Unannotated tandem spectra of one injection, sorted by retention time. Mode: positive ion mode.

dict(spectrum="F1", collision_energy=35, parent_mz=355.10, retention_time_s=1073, ms2=[(163.06, 1.000), (145.11, 0.035), (164.13, 0.029)])

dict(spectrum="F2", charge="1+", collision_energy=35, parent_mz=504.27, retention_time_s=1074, ms2=[(252.20, 1.000), (222.11, 0.459), (487.34, 0.345), (486.40, 0.119), (253.27, 0.104), (488.40, 0.075), (266.34, 0.071), (153.15, 0.056), (223.18, 0.044), (283.23, 0.040)])

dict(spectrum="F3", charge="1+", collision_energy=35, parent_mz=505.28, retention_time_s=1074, ms2=[(252.17, 1.000), (222.15, 0.526), (487.35, 0.357), (253.19, 0.143), (486.36, 0.117), (266.27, 0.088), (488.37, 0.086), (153.15, 0.061), (223.21, 0.057), (165.18, 0.048)])

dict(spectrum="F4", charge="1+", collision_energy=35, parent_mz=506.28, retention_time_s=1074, ms2=[(252.17, 1.000), (222.13, 0.544), (487.33, 0.318), (253.17, 0.184), (486.33, 0.117), (488.34, 0.093), (266.14, 0.075), (223.20, 0.072), (153.06, 0.053), (165.15, 0.046)])

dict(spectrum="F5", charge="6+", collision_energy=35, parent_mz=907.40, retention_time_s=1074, ms2=[(1066.32, 1.000), (1042.94, 0.740), (1043.89, 0.521), (1036.55, 0.469), (889.33, 0.404), (1257.66, 0.388), (1016.97, 0.375), (890.50, 0.338), (1039.30, 0.326), (1258.53, 0.292)])

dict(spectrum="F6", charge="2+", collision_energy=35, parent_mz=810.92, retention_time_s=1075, ms2=[(736.64, 1.000), (680.08, 0.598), (1164.59, 0.222), (737.64, 0.175), (722.64, 0.157), (681.07, 0.149), (788.49, 0.147), (1165.54, 0.116), (666.61, 0.109), (665.85, 0.105)])

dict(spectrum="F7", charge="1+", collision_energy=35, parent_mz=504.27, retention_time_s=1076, ms2=[(252.18, 1.000), (222.11, 0.588), (487.35, 0.311), (486.44, 0.163), (253.29, 0.145), (266.31, 0.091), (488.33, 0.077), (153.07, 0.074), (223.19, 0.072), (165.13, 0.060)])

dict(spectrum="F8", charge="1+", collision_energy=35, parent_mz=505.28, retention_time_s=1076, ms2=[(252.17, 1.000), (222.10, 0.588), (487.38, 0.306), (486.50, 0.152), (253.18, 0.149), (266.22, 0.130), (488.46, 0.080), (223.11, 0.076), (153.00, 0.056), (165.17, 0.054)])

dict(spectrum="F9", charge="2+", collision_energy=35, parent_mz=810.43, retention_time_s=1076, ms2=[(736.49, 1.000), (680.09, 0.842), (737.12, 0.676), (1164.62, 0.280), (722.64, 0.241), (788.14, 0.214), (665.82, 0.196), (681.07, 0.196), (666.59, 0.172), (1165.58, 0.170)])

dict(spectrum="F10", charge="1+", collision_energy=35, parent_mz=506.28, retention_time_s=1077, ms2=[(252.19, 1.000), (222.14, 0.620), (487.34, 0.301), (253.21, 0.152), (486.48, 0.151), (266.22, 0.097), (488.30, 0.087), (223.24, 0.077), (165.15, 0.057), (153.06, 0.055)])

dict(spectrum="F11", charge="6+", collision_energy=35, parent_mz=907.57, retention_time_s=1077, ms2=[(1043.21, 1.000), (886.47, 0.344), (1062.67, 0.338), (1040.37, 0.337), (1065.98, 0.327), (1036.68, 0.308), (1043.94, 0.299), (1059.25, 0.272), (1020.84, 0.225), (1039.31, 0.212)])

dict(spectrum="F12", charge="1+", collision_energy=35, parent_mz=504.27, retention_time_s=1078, ms2=[(252.20, 1.000), (222.11, 0.597), (487.36, 0.373), (486.30, 0.135), (253.27, 0.109), (266.27, 0.105), (488.39, 0.080), (153.08, 0.052), (165.12, 0.052), (293.30, 0.049)])

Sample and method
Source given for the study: Solanum melongena
Mass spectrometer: LTQ-FT (Thermo Fisher Scientific)
Run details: cultivar: Senryounigou; organism: Solanum melongena; tissue: peel of fruit
Project: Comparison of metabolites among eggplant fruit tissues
